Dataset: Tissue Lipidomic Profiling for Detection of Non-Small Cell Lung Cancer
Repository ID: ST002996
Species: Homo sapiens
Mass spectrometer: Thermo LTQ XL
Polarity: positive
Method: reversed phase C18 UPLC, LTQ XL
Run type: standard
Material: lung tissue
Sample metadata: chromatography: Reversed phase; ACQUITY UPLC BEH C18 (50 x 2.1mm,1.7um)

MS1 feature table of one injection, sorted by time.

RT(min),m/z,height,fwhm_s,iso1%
4.24,156.0767,2.1e5,357,-
4.24,162.1487,1.9e5,130,-
4.24,311.2215,1.9e5,214,-
4.24,255.1952,1.4e5,7,-
4.24,199.0975,1.4e5,11,-
4.24,145.1083,1.4e5,20,-
4.24,355.2836,1.4e5,19,-
4.24,161.0709,1.2e5,9,-
4.24,227.1280,1.2e5,12,-
4.26,180.1019,2.0e5,126,-
4.26,108.0560,2.0e5,240,-
4.26,312.2530,1.5e5,76,-
4.26,657.6496,1.5e5,5,-
4.26,285.3344,1.3e5,13,-
4.26,268.2269,1.3e5,15,-
4.26,184.1080,1.2e5,20,-
4.28,176.1182,1.9e5,62,-
4.28,502.3159,1.8e5,34,-
4.28,172.0868,1.4e5,21,-
4.28,159.0917,1.3e5,13,-
4.30,153.1385,2.0e5,95,-
4.30,208.1080,1.5e5,9,-
4.30,167.1179,1.5e5,14,-
4.30,170.0661,1.4e5,9,-
4.30,363.3293,1.4e5,21,-
4.30,446.2535,1.4e5,15,-
4.30,222.1337,1.3e5,26,-
4.30,180.0867,1.2e5,13,-
4.32,276.2613,1.8e5,143,-
4.32,473.2502,1.2e5,7,-
4.34,143.1179,1.6e5,16,-
4.34,313.3656,1.4e5,8,-
4.34,193.1084,1.3e5,7,-
4.34,355.3398,1.2e5,15,-
4.36,177.1134,2.6e5,357,-
4.36,166.1226,1.6e5,100,-
4.36,494.3514,1.6e5,75,-
4.36,204.1132,1.4e5,13,-
4.36,164.1070,1.4e5,14,-
4.36,214.2528,1.3e5,12,-
4.36,182.1175,1.3e5,15,-
4.38,160.0968,1.9e5,120,-
4.38,480.3528,1.9e5,165,-
4.38,237.1847,1.8e5,78,-
4.38,212.1181,1.7e5,83,-
4.38,241.1796,1.6e5,51,-
4.38,135.1016,1.5e5,16,-
4.38,176.1070,1.5e5,39,-
4.40,317.1958,2.0e5,82,-
4.40,159.1015,1.8e5,68,-
4.40,188.1280,1.7e5,45,-
4.40,151.0352,1.5e5,18,-
4.40,750.5611,1.5e5,22,-
4.40,394.3525,1.4e5,26,-
4.40,113.0600,1.4e5,55,-
4.40,730.5456,1.4e5,15,-
4.40,374.3027,1.3e5,25,-
4.40,147.1685,1.1e5,13,-
4.42,528.4985,2.3e5,41,-
4.42,150.0913,1.8e5,49,-
4.42,193.1223,1.5e5,15,-
4.42,327.2012,1.3e5,34,-
4.42,173.1073,1.1e5,7,-
4.44,800.5202,2.7e5,103,-
4.44,266.2477,2.2e5,729,-
4.44,726.5295,2.1e5,11,-
4.44,181.1082,1.7e5,99,-
4.44,162.0705,1.6e5,15,-
4.44,363.3101,1.4e5,8,-
4.44,340.3766,1.1e5,12,-
4.46,712.5148,2.0e5,12,-
4.46,681.4712,1.9e5,6,-
4.46,183.1379,1.6e5,42,-
4.46,547.3991,1.5e5,6,-
4.46,500.3005,1.4e5,13,-
4.48,739.5253,3.5e5,12,-
4.48,740.5476,2.2e5,7,-
4.48,328.2844,1.4e5,15,-
4.48,183.1015,1.3e5,7,-
4.48,338.3248,1.2e5,18,-
4.50,338.3627,1.1e5,11,-
4.52,184.1695,1.6e5,56,-
4.52,175.0865,1.6e5,78,-
4.52,101.0714,1.5e5,62,-
4.52,154.0862,1.5e5,13,-
4.52,227.1640,1.4e5,8,-
4.52,285.3343,1.3e5,20,-
4.52,255.2316,1.2e5,24,-
4.52,191.0926,1.2e5,15,-
4.54,667.2101,1.8e5,6,-
4.54,211.1327,1.7e5,22,-
4.54,268.2270,1.6e5,9,-
4.54,486.3899,1.4e5,12,-
4.54,133.1012,1.2e5,7,-
4.54,222.1336,1.2e5,8,-
4.56,666.2099,2.2e5,7,-
4.56,526.3325,2.1e5,19,-
4.56,505.4486,1.6e5,24,-
4.56,170.1538,1.5e5,47,-
4.56,145.0759,1.4e5,12,-
4.56,658.4109,1.4e5,8,-
4.58,631.3123,1.9e5,6,-
4.58,355.2835,1.5e5,11,-
4.58,331.3398,1.3e5,19,-
4.60,179.1178,1.9e5,269,-
4.60,699.1816,1.4e5,5,-
4.60,570.8603,1.3e5,29,-
4.62,447.3958,1.7e5,51,-
4.62,311.1638,1.5e5,22,-
4.62,213.1129,1.5e5,32,-
4.64,466.3372,2.1e5,285,-
4.64,305.2684,2.0e5,195,-
4.64,592.8730,1.9e5,13,-
4.64,217.1077,1.8e5,24,-
4.64,256.2997,1.6e5,28,-
4.64,181.0971,1.4e5,35,-
4.64,169.1334,1.3e5,15,-
4.64,540.5347,1.1e5,7,-
4.66,546.4876,3.7e5,156,-
4.66,698.1814,1.8e5,11,-
4.66,510.3247,1.6e5,16,-
4.66,197.1536,1.4e5,34,-
4.66,149.1073,1.4e5,12,-
4.67,504.3192,1.6e5,24,-
4.67,446.2537,1.6e5,14,-
4.69,815.4901,1.7e5,60,-
4.69,278.2477,1.4e5,14,-
4.69,145.1083,1.4e5,24,-
4.69,367.3763,1.2e5,8,-
4.69,502.3159,1.2e5,12,-
4.71,377.2181,1.5e5,22,-
4.71,183.1015,1.4e5,7,-
4.71,193.1084,1.4e5,12,-
4.71,188.1182,1.2e5,9,-
4.71,570.4572,1.2e5,7,-
4.73,111.0556,3.7e5,779,-
4.73,168.1130,2.0e5,377,-
4.73,158.0712,1.6e5,63,-
4.73,207.1238,1.2e5,13,-
4.75,126.1027,2.4e5,749,-
4.75,371.1010,2.0e5,26,-
4.75,325.1128,1.4e5,12,-
4.75,243.1954,1.3e5,16,-
4.75,239.2003,1.2e5,13,-
4.75,350.3263,1.2e5,6,-
4.77,256.2269,1.5e5,34,-
4.77,114.0552,1.2e5,13,-
4.81,154.0862,1.5e5,29,-
4.81,326.3051,1.5e5,14,-
4.81,135.1016,1.4e5,28,-
4.81,103.0757,1.3e5,13,-
4.83,168.1019,1.7e5,28,-
4.83,547.4912,1.7e5,48,-
4.83,147.1684,1.4e5,7,-
4.85,183.1128,1.5e5,18,-
4.85,161.1073,1.5e5,19,-
4.85,311.1638,1.4e5,9,-
4.85,131.0816,1.3e5,9,-
4.85,327.2013,1.3e5,12,-
4.85,722.5062,1.3e5,9,-
4.85,363.3294,1.2e5,16,-
4.85,123.0806,1.1e5,7,-
4.87,143.1179,1.7e5,11,-
4.87,614.8866,1.4e5,15,-
4.87,135.1168,1.3e5,27,-
4.87,135.0804,1.3e5,15,-
4.87,164.1069,1.2e5,7,-
4.89,300.2895,1.6e5,49,-
4.89,543.3425,1.6e5,9,-
4.89,570.4571,1.2e5,5,-
4.91,703.4538,1.6e5,5,-
4.91,760.6079,1.5e5,26,-
4.91,185.0921,1.1e5,11,-
4.93,754.5613,2.1e5,8,-
4.93,555.1709,1.6e5,49,-
4.95,167.1178,1.6e5,55,-
4.95,730.5455,1.4e5,32,-
4.95,193.1435,1.2e5,8,-
4.97,725.5096,1.6e5,9,-
4.99,387.1798,1.5e5,31,-
4.99,281.2473,1.4e5,32,-
4.99,165.0658,1.3e5,21,-
5.03,132.1383,1.6e5,55,-
5.03,162.0705,1.5e5,14,-
5.03,246.2427,1.5e5,35,-
5.03,460.2693,1.3e5,27,-
5.03,445.2120,1.3e5,9,-
5.05,380.3370,2.0e5,94,-
5.05,392.3133,1.7e5,19,-
5.07,184.1695,1.6e5,33,-
5.07,750.5615,1.6e5,48,-
5.07,182.0923,1.5e5,19,-
5.07,267.2315,1.5e5,7,-
5.07,592.8732,1.4e5,41,-
5.07,183.1016,1.4e5,21,-
5.07,123.0806,1.3e5,12,-
5.07,157.0971,1.3e5,54,-
5.07,700.2335,1.2e5,7,-
5.07,570.8601,1.2e5,8,-
5.07,131.0815,1.1e5,7,-
